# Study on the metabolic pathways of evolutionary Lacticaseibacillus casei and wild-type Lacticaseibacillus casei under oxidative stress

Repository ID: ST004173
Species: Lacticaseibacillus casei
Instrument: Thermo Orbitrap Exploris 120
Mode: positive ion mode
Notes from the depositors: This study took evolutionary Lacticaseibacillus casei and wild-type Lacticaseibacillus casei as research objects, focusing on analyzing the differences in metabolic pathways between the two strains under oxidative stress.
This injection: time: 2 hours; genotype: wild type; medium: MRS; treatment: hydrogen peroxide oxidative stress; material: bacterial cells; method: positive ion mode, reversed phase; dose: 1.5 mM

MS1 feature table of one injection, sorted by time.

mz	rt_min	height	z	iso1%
110.522	0.02	8.4e6	-	-
87.004	0.02	7.5e6	-	-
109.022	0.02	6.7e6	1	12
118.528	0.02	4.9e6	-	-
97.969	0.02	4.5e6	-	-
144.982	0.02	3.7e6	-	-
91.006	0.02	2.9e6	-	-
318.886	0.02	2.4e6	1	13
146.980	0.02	2.0e6	-	-
328.915	0.02	1.4e7	1	11
89.008	0.02	1.3e7	-	-
112.018	0.02	1.1e7	-	-
180.990	0.02	1.1e7	-	-
139.963	0.02	1.0e7	1	4
99.014	0.02	9.4e6	-	-
100.510	0.02	9.0e6	-	-
90.007	0.02	7.1e6	-	-
138.480	0.02	7.1e6	-	-
186.981	0.02	6.5e6	-	-
285.893	0.02	5.7e6	-	-
90.005	0.02	5.3e6	-	-
126.972	0.02	5.3e6	-	-
305.899	0.02	4.5e6	-	-
98.014	0.02	3.9e6	-	-
140.962	0.02	3.9e6	-	-
149.988	0.02	3.6e6	-	-
181.988	0.02	3.2e6	-	-
142.959	0.02	3.2e6	-	-
195.993	0.02	3.2e6	-	-
246.862	0.02	3.1e6	-	-
131.974	0.02	2.8e6	-	-
111.522	0.02	2.7e6	-	-
286.892	0.02	2.6e6	-	-
109.522	0.02	2.6e6	-	-
116.524	0.02	2.6e6	-	-
91.009	0.02	2.4e6	-	-
167.998	0.02	2.3e6	-	-
140.996	0.02	2.3e6	-	-
92.503	0.02	2.0e6	-	-
200.996	0.02	1.9e6	-	-
96.011	0.02	1.9e6	-	-
97.514	0.03	1.1e7	1	9
304.892	0.03	2.2e6	-	-
276.897	0.03	2.2e6	-	-
76.039	0.06	2.5e6	-	-
77.999	0.08	5.1e6	-	-
89.008	0.09	2.2e6	-	-
88.509	0.10	5.6e6	-	-
113.964	0.11	7.4e6	-	-
77.999	0.15	4.7e6	-	-
113.964	0.16	6.8e6	-	-
76.039	0.17	2.2e6	-	-
77.999	0.18	4.2e6	-	-
113.964	0.19	6.4e6	-	-
77.999	0.22	3.7e6	-	-
111.020	0.23	9.0e6	-	-
118.086	0.23	6.7e6	-	-
141.959	0.23	1.3e7	-	-
91.505	0.24	3.3e6	-	-
111.020	0.29	8.5e6	-	-
91.505	0.30	3.7e6	-	-
88.509	0.30	4.7e6	1	3
111.020	0.31	8.3e6	-	-
76.039	0.31	2.3e6	-	-
88.076	0.32	4.4e6	-	-
171.993	0.32	2.0e6	-	-
100.510	0.34	2.6e6	-	-
88.509	0.35	3.7e6	-	-
77.999	0.35	3.2e6	-	-
111.020	0.38	6.6e6	-	-
113.964	0.40	4.9e6	-	-
111.020	0.41	7.6e6	-	-
88.509	0.41	4.1e6	-	-
77.999	0.41	3.3e6	-	-
99.512	0.42	6.2e6	-	-
77.999	0.43	3.4e6	-	-
110.020	0.44	1.5e7	-	-
141.959	0.47	1.2e7	-	-
174.136	0.47	3.1e6	2	19
93.602	0.47	3.0e6	-	-
102.115	0.47	3.1e6	-	-
85.089	0.47	2.4e6	-	-
73.532	0.48	1.5e7	-	-
110.009	0.48	5.0e6	-	-
202.629	0.49	5.1e6	2	18
79.018	0.49	5.1e6	-	-
146.165	0.49	4.8e6	-	-
255.938	0.49	3.4e6	-	-
308.218	0.49	2.5e6	-	-
102.553	0.50	5.6e6	-	-
266.658	0.50	3.0e6	2	30
185.103	0.50	2.5e6	-	-
244.947	0.50	2.5e6	-	-
89.545	0.50	2.0e6	-	-
124.041	0.50	3.5e6	-	-
271.916	0.50	2.4e6	-	-
91.542	0.50	2.1e6	-	-
79.018	0.51	1.5e7	-	-
207.111	0.51	2.2e6	2	40
71.029	0.51	1.4e7	-	-
